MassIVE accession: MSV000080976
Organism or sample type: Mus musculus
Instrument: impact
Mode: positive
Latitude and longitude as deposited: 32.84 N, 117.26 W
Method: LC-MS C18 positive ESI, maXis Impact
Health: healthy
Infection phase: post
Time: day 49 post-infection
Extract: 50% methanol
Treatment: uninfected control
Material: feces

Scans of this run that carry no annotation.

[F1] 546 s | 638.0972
87.050:79 99.085:35 103.044:54 117.096:80 133.091:58 175.138:100 389.259:48 447.287:44 621.416:33 634.746:41 635.074:68 635.150:78 635.404:49 636.155:50

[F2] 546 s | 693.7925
87.050:6 89.065:7 99.086:7 117.096:16 133.091:8 157.126:6 175.138:11 177.117:7 233.180:8 389.252:6 447.296:11 505.336:7 563.374:7 693.790:100

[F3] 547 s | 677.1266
87.049:27 89.065:32 99.086:35 115.081:32 117.096:100 133.090:77 144.080:42 175.137:73 177.117:40 233.179:35 447.290:38 449.274:25 674.104:31 674.439:24

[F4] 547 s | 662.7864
117.096:100 133.091:58 157.128:37 175.137:79 177.116:34 233.179:43 405.249:35 447.294:49 535.345:33 563.375:35 659.443:62 659.695:35 659.760:48 660.104:35

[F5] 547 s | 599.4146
117.097:63 133.090:37 175.137:46 313.201:48 331.215:44 371.243:35 389.252:91 447.291:100 479.285:32 505.341:46 506.339:31 563.373:34 595.367:36 596.390:32

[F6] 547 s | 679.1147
89.065:6 99.086:7 115.081:5 117.095:15 133.091:9 175.139:5 177.116:5 389.251:7 447.291:7 491.317:5 505.337:7 676.433:6 677.420:7 679.115:100

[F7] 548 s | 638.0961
87.049:51 99.086:29 117.096:100 133.091:32 175.137:56 233.176:29 389.252:55 447.294:33 537.288:26 563.378:32 634.746:51 635.086:63 635.147:30 635.419:54

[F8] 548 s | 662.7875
89.066:56 99.085:43 115.081:63 117.096:100 133.091:77 157.127:38 175.137:53 177.117:42 233.177:45 447.294:59 505.336:54 659.442:64 659.692:39 659.946:39

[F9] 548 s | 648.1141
99.086:51 115.080:38 117.096:82 133.091:67 157.127:46 175.137:100 177.118:42 389.252:41 435.258:44 447.297:44 505.335:52 563.377:40 644.755:71 645.089:60

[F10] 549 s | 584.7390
117.097:76 157.127:27 175.138:28 299.146:55 301.159:100 313.201:31 331.211:33 377.214:42 389.255:71 435.256:29 447.295:75 505.340:66 563.381:36 582.872:38

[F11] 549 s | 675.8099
117.095:59 133.090:47 157.127:26 175.136:34 177.117:26 389.255:40 447.292:46 505.337:53 563.380:39 621.419:34 655.384:25 673.441:64 673.771:100 674.105:63

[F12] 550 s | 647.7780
87.050:29 89.065:41 99.086:45 117.096:100 133.091:65 157.127:35 175.137:68 177.116:34 233.180:40 389.251:34 447.296:57 505.337:52 644.757:55 645.097:32
